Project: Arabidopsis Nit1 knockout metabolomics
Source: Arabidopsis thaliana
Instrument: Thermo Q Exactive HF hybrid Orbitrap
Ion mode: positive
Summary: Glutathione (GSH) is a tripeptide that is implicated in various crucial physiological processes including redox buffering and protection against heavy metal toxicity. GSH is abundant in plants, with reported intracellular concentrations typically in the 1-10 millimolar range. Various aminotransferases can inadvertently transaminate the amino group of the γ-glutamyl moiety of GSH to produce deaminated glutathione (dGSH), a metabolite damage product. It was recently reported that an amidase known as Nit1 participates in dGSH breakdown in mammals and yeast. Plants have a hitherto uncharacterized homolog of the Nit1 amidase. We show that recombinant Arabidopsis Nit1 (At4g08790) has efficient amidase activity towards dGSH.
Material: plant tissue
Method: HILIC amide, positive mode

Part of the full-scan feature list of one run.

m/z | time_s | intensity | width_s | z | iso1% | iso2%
156.1386 | 168 | 2.4e6 | 5 | 1 | 10 | -
118.0653 | 168 | 2.0e6 | 3 | - | - | -
102.1279 | 168 | 1.8e6 | 6 | - | - | -
387.2020 | 168 | 1.6e6 | 10 | - | - | -
113.1075 | 168 | 1.3e6 | 2 | - | - | -
508.1546 | 169 | 3.8e6 | 7 | 1 | 29 | -
362.1452 | 169 | 2.3e6 | 5 | 1 | 16 | -
139.9149 | 169 | 1.8e6 | 25 | - | - | -
183.0655 | 169 | 1.8e6 | 5 | 1 | 11 | -
280.1032 | 169 | 1.3e6 | 12 | 1 | 9 | -
145.0796 | 169 | 8.9e5 | 2 | - | - | -
118.1228 | 169 | 4.2e6 | 3 | 1 | 7 | -
111.0919 | 170 | 2.7e6 | 6 | 1 | 6 | -
147.0919 | 170 | 2.0e6 | 2 | 1 | 7 | -
114.1280 | 170 | 2.0e6 | 2 | - | - | -
97.0762 | 171 | 1.9e6 | 5 | 1 | 7 | -
260.0626 | 171 | 1.1e6 | 13 | 1 | 10 | -
371.1278 | 172 | 5.3e6 | 5 | 1 | 18 | 3
176.0379 | 172 | 1.1e6 | 10 | - | - | -
354.0682 | 172 | 9.6e5 | 6 | 1 | 19 | -
160.0760 | 172 | 8.0e5 | 6 | - | - | -
298.1866 | 172 | 4.8e6 | 5 | 1 | 11 | -
478.1439 | 172 | 3.8e6 | 6 | 1 | 27 | 5
401.1385 | 172 | 3.1e6 | 4 | 1 | 17 | -
418.2078 | 172 | 3.0e6 | 5 | 1 | 23 | -
398.1387 | 172 | 2.6e6 | 4 | 1 | 19 | -
281.1599 | 172 | 2.2e6 | 5 | 1 | 9 | -
189.0484 | 172 | 2.1e6 | 4 | 1 | 10 | 3
118.0653 | 172 | 2.0e6 | 2 | - | - | -
119.1069 | 172 | 1.7e6 | 5 | - | - | -
351.1010 | 172 | 1.2e6 | 4 | 1 | 23 | -
219.0591 | 172 | 9.2e5 | 4 | - | - | -
388.2005 | 172 | 8.8e5 | 5 | 1 | 16 | -
296.1709 | 172 | 7.6e5 | 6 | - | - | -
384.1118 | 172 | 6.8e5 | 4 | - | - | -
118.0653 | 173 | 1.9e6 | 8 | - | - | -
111.0918 | 173 | 1.5e6 | 2 | - | - | -
142.0977 | 173 | 1.5e6 | 2 | - | - | -
91.0544 | 174 | 8.9e5 | 3 | - | - | -
310.1500 | 174 | 5.8e5 | 7 | - | - | -
214.1022 | 175 | 5.9e5 | 19 | - | - | -
217.0890 | 175 | 5.7e5 | 22 | - | - | -
200.0920 | 176 | 6.4e5 | 4 | - | - | -
364.0880 | 176 | 4.8e6 | 10 | 1 | 14 | -
376.1971 | 176 | 2.6e6 | 8 | 1 | 19 | -
219.1129 | 176 | 1.9e6 | 2 | - | - | -
347.0614 | 176 | 1.9e6 | 8 | - | - | -
209.0703 | 176 | 1.4e6 | 8 | - | - | -
192.0421 | 176 | 9.8e5 | 7 | - | - | -
190.1078 | 176 | 8.2e5 | 4 | - | - | -
427.0825 | 176 | 7.9e5 | 6 | 1 | 34 | -
176.0427 | 176 | 6.1e5 | 6 | - | - | -
202.0863 | 176 | 5.9e5 | 2 | - | - | -
229.2587 | 176 | 5.4e5 | 9 | - | - | -
409.1112 | 177 | 4.0e6 | 8 | - | - | -
795.2326 | 177 | 1.4e6 | 8 | - | - | -
179.0706 | 177 | 8.1e5 | 7 | - | - | -
433.1904 | 177 | 7.3e5 | 7 | - | - | -
226.0073 | 177 | 7.2e5 | 4 | - | - | -
224.1505 | 177 | 7.0e5 | 3 | - | - | -
130.0864 | 177 | 3.5e6 | 1 | - | - | -
790.2774 | 177 | 6.2e5 | 5 | - | - | -
811.2064 | 178 | 5.8e5 | 5 | - | - | -
227.0802 | 178 | 4.7e6 | 9 | 1 | 14 | -
386.1213 | 178 | 4.4e6 | 10 | - | - | -
225.0629 | 178 | 3.2e6 | 7 | - | - | -
207.0540 | 178 | 1.6e6 | 6 | - | - | -
366.2127 | 178 | 9.6e5 | 6 | 1 | 12 | -
242.1028 | 178 | 7.1e5 | 5 | - | - | -
147.0443 | 179 | 3.7e6 | 6 | - | - | -
225.0658 | 179 | 2.6e6 | 8 | - | - | -
119.0493 | 179 | 1.7e6 | 8 | 1 | 7 | -
225.0145 | 179 | 8.6e5 | 5 | - | - | -
101.0368 | 179 | 7.9e5 | 7 | - | - | -
97.0286 | 179 | 7.7e5 | 9 | - | - | -
432.1871 | 179 | 3.5e6 | 10 | - | - | -
180.0870 | 179 | 1.2e6 | 8 | - | - | -
410.1144 | 179 | 7.3e5 | 9 | - | - | -
225.1341 | 179 | 5.9e5 | 6 | - | - | -
224.0683 | 179 | 5.7e5 | 9 | - | - | -
226.0742 | 180 | 5.6e5 | 2 | - | - | -
145.0796 | 182 | 5.1e6 | 3 | - | - | -
400.1068 | 182 | 2.9e6 | 6 | 1 | 17 | -
343.0887 | 182 | 2.9e6 | 7 | - | - | -
129.1024 | 182 | 2.2e6 | 18 | 1 | 9 | -
124.0872 | 182 | 2.1e6 | 23 | - | - | -
289.0558 | 182 | 2.0e6 | 8 | 1 | 11 | -
598.2504 | 182 | 1.8e6 | 8 | 1 | 42 | 6
380.1043 | 182 | 1.7e6 | 8 | 1 | 35 | 14
568.2398 | 182 | 1.7e6 | 8 | 1 | 28 | -
141.0409 | 182 | 1.6e6 | 5 | - | - | -
417.1332 | 182 | 1.6e6 | 6 | 1 | 18 | -
274.0924 | 182 | 1.3e6 | 9 | - | - | -
175.0757 | 182 | 1.3e6 | 8 | 1 | 11 | -
341.1390 | 182 | 1.2e6 | 4 | 1 | 21 | -
92.0371 | 182 | 1.2e6 | 2 | - | - | -
235.0968 | 182 | 9.2e5 | 7 | - | - | -
137.0599 | 182 | 9.0e5 | 7 | - | - | -
296.1709 | 182 | 7.7e5 | 5 | - | - | -
192.0696 | 182 | 6.8e5 | 4 | - | - | -
265.1077 | 182 | 6.6e5 | 8 | - | - | -
197.1174 | 182 | 5.5e5 | 6 | - | - | -
170.0814 | 182 | 5.4e5 | 5 | - | - | -
370.0961 | 183 | 3.0e6 | 4 | 1 | 18 | 8
207.0768 | 183 | 1.4e6 | 10 | 1 | 15 | -
124.0871 | 183 | 2.0e6 | 3 | 1 | 10 | -
336.1083 | 183 | 6.9e5 | 4 | - | - | -
240.8665 | 183 | 6.8e5 | 5 | - | - | -
77.0389 | 183 | 5.9e5 | 2 | - | - | -
214.0778 | 184 | 7.0e5 | 26 | - | - | -
214.1022 | 184 | 5.9e5 | 2 | - | - | -
204.1135 | 184 | 5.9e5 | 2 | - | - | -
225.1486 | 185 | 4.3e6 | 3 | 1 | 16 | -
95.0857 | 185 | 4.0e6 | 3 | - | - | -
135.1170 | 185 | 3.0e6 | 3 | 1 | 9 | -
149.0963 | 185 | 2.8e6 | 2 | - | - | -
163.1119 | 185 | 2.7e6 | 2 | - | - | -
161.1326 | 185 | 2.4e6 | 3 | - | - | -
189.1276 | 185 | 2.3e6 | 2 | - | - | -
118.1228 | 185 | 2.1e6 | 2 | - | - | -
343.1327 | 185 | 2.0e6 | 4 | 1 | 26 | -
139.9149 | 185 | 1.8e6 | 5 | - | - | -
425.1578 | 185 | 1.3e6 | 3 | 1 | 18 | -
350.0938 | 185 | 1.2e6 | 3 | - | - | -
359.1309 | 185 | 1.2e6 | 3 | - | - | -
344.1003 | 185 | 1.1e6 | 2 | - | - | -
130.0653 | 185 | 1.1e6 | 5 | - | - | -
179.1433 | 185 | 1.1e6 | 3 | - | - | -
195.0655 | 185 | 1.1e6 | 4 | - | - | -
145.0525 | 185 | 9.9e5 | 1 | - | - | -
123.0806 | 185 | 9.8e5 | 4 | - | - | -
131.0532 | 185 | 9.6e5 | 5 | - | - | -
163.0868 | 185 | 9.3e5 | 1 | - | - | -
432.2597 | 185 | 8.7e5 | 3 | - | - | -
119.0858 | 185 | 8.6e5 | 4 | - | - | -
165.1275 | 185 | 8.0e5 | 1 | - | - | -
563.2245 | 185 | 7.0e5 | 2 | - | - | -
123.9410 | 185 | 6.7e5 | 5 | - | - | -
104.0992 | 185 | 2.6e6 | 4 | - | - | -
112.1573 | 185 | 1.1e6 | 2 | - | - | -
104.6850 | 186 | 5.9e5 | 3 | - | - | -
279.2593 | 187 | 1.1e6 | 2 | - | - | -
108.1322 | 187 | 4.8e6 | 4 | - | - | -
105.4167 | 187 | 3.2e6 | 3 | - | - | -
102.8212 | 187 | 3.2e6 | 4 | - | - | -
104.3993 | 187 | 3.1e6 | 3 | - | - | -
103.2205 | 187 | 6.9e5 | 4 | - | - | -
103.8151 | 187 | 3.3e6 | 3 | - | - | -
60.0811 | 187 | 2.0e6 | 3 | - | - | -
104.4000 | 188 | 3.2e6 | 2 | - | - | -
425.1577 | 188 | 1.1e6 | 7 | - | - | -
192.1598 | 188 | 8.7e5 | 3 | - | - | -
119.0527 | 189 | 2.5e6 | 2 | - | - | -
74.0966 | 189 | 7.2e5 | 4 | - | - | -
359.1310 | 189 | 1.6e6 | 9 | - | - | -
102.1027 | 189 | 9.8e5 | 2 | - | - | -
105.1140 | 189 | 6.3e5 | 7 | - | - | -
95.0857 | 190 | 2.1e6 | 8 | - | - | -
350.0936 | 190 | 2.6e6 | 5 | - | - | -
351.1015 | 190 | 1.7e6 | 6 | - | - | -
192.0505 | 190 | 9.1e5 | 34 | - | - | -
432.2597 | 190 | 8.5e5 | 7 | - | - | -
368.1279 | 190 | 6.4e5 | 5 | - | - | -
224.0770 | 191 | 7.2e5 | 11 | - | - | -
175.0604 | 191 | 4.4e6 | 5 | 1 | 8 | -
249.1636 | 191 | 8.6e5 | 2 | - | - | -
210.0975 | 191 | 8.0e5 | 5 | - | - | -
88.0759 | 192 | 3.7e6 | 13 | - | - | -
133.0762 | 193 | 1.6e6 | 4 | - | - | -
268.2639 | 193 | 3.6e6 | 2 | 1 | 18 | -
241.1437 | 193 | 1.5e6 | 7 | 1 | 13 | -
223.1333 | 193 | 1.3e6 | 7 | - | - | -
176.0379 | 193 | 1.2e6 | 12 | - | - | -
92.0370 | 193 | 1.2e6 | 6 | - | - | -
373.1287 | 193 | 8.4e5 | 9 | 1 | 23 | -
222.1276 | 193 | 6.7e5 | 7 | - | - | -
208.1368 | 193 | 6.1e5 | 2 | - | - | -
148.0472 | 193 | 5.8e5 | 4 | - | - | -
99.0806 | 193 | 5.8e5 | 8 | - | - | -
426.1764 | 193 | 5.4e5 | 6 | - | - | -
139.0504 | 194 | 6.9e5 | 8 | - | - | -
189.0581 | 194 | 5.4e5 | 12 | - | - | -
116.0708 | 194 | 9.3e5 | 26 | - | - | -
123.9410 | 194 | 6.7e5 | 11 | - | - | -
133.0318 | 195 | 1.2e6 | 2 | - | - | -
222.0433 | 195 | 1.1e6 | 10 | - | - | -
242.0873 | 195 | 1.1e6 | 12 | - | - | -
219.1244 | 195 | 8.8e5 | 3 | - | - | -
165.1276 | 195 | 7.7e5 | 8 | 1 | 9 | -
418.2077 | 195 | 1.4e6 | 7 | 1 | 21 | -
196.0641 | 196 | 3.6e6 | 37 | - | - | -
83.0605 | 196 | 2.4e6 | 4 | - | - | -
84.0445 | 196 | 1.8e6 | 13 | - | - | -
174.1028 | 196 | 1.3e6 | 2 | 1 | 6 | -
83.0856 | 196 | 9.8e5 | 2 | - | - | -
366.2128 | 196 | 9.7e5 | 6 | 1 | 17 | -
486.2341 | 196 | 9.5e5 | 2 | 1 | 21 | -
129.1024 | 197 | 5.1e6 | 14 | 1 | 7 | -
369.1186 | 197 | 4.3e6 | 9 | 1 | 20 | 2
151.0426 | 197 | 3.8e6 | 4 | 1 | 6 | 6
